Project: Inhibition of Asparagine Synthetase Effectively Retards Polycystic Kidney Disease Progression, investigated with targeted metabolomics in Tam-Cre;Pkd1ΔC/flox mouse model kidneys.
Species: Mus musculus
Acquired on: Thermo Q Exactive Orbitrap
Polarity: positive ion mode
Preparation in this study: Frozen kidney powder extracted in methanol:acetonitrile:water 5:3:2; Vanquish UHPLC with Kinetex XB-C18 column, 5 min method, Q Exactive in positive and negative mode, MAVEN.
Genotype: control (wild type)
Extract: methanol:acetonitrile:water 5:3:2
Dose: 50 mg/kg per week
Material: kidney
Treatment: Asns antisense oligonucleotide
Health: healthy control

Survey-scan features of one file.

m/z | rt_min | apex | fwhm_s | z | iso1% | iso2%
656.440 | 2.37 | 6.1e5 | 1 | 2 | 53 | -
604.442 | 2.37 | 5.6e5 | 1 | - | - | -
559.384 | 2.37 | 4.6e5 | 1 | - | - | -
631.400 | 2.37 | 4.0e5 | 3 | - | - | -
772.528 | 2.37 | 3.4e5 | 10 | 1 | 47 | -
645.741 | 2.37 | 3.4e5 | 3 | 3 | 92 | -
658.917 | 2.37 | 2.8e5 | 2 | - | - | -
683.474 | 2.37 | 2.6e5 | 2 | 2 | 68 | -
955.141 | 2.37 | 2.2e5 | 2 | 2 | 100 | -
336.311 | 2.37 | 2.1e5 | 1 | - | - | -
705.989 | 2.37 | 1.8e5 | 3 | - | - | -
666.112 | 2.37 | 1.5e5 | 2 | - | - | -
957.117 | 2.37 | 1.1e5 | 2 | - | - | -
685.952 | 2.37 | 1.1e5 | 1 | - | - | -
642.437 | 2.38 | 1.7e6 | 3 | 3 | 116 | -
657.113 | 2.38 | 1.6e6 | 3 | 3 | 118 | -
313.235 | 2.38 | 1.2e6 | 2 | 1 | 18 | -
644.089 | 2.38 | 1.2e6 | 2 | 3 | 90 | -
560.416 | 2.38 | 8.4e5 | 1 | 1 | 38 | -
515.358 | 2.38 | 6.1e5 | 1 | - | - | -
634.427 | 2.38 | 4.8e5 | 2 | 2 | 61 | -
660.416 | 2.38 | 4.2e5 | 2 | 3 | 77 | -
932.626 | 2.38 | 3.2e5 | 2 | 2 | 88 | -
668.768 | 2.38 | 2.9e5 | 1 | 3 | 80 | -
675.092 | 2.38 | 2.9e5 | 3 | 3 | 93 | -
378.321 | 2.38 | 2.6e5 | 3 | - | - | -
661.461 | 2.38 | 2.3e5 | 2 | 2 | 71 | -
527.403 | 2.38 | 2.2e5 | 3 | - | - | -
681.791 | 2.38 | 2.1e5 | 1 | 3 | 151 | -
453.377 | 2.38 | 2.0e5 | 5 | - | - | -
622.420 | 2.38 | 1.9e5 | 2 | - | - | -
707.965 | 2.38 | 1.7e5 | 2 | - | - | -
687.801 | 2.38 | 1.6e5 | 3 | - | - | -
636.904 | 2.38 | 1.6e5 | 1 | - | - | -
406.748 | 2.38 | 1.4e5 | 2 | - | - | -
80.051 | 2.38 | 1.4e5 | 2 | - | - | -
456.335 | 2.38 | 1.1e5 | 2 | - | - | -
663.938 | 2.38 | 1.1e5 | 1 | - | - | -
627.762 | 2.38 | 1.6e6 | 3 | - | - | -
628.431 | 2.38 | 1.1e6 | 3 | - | - | -
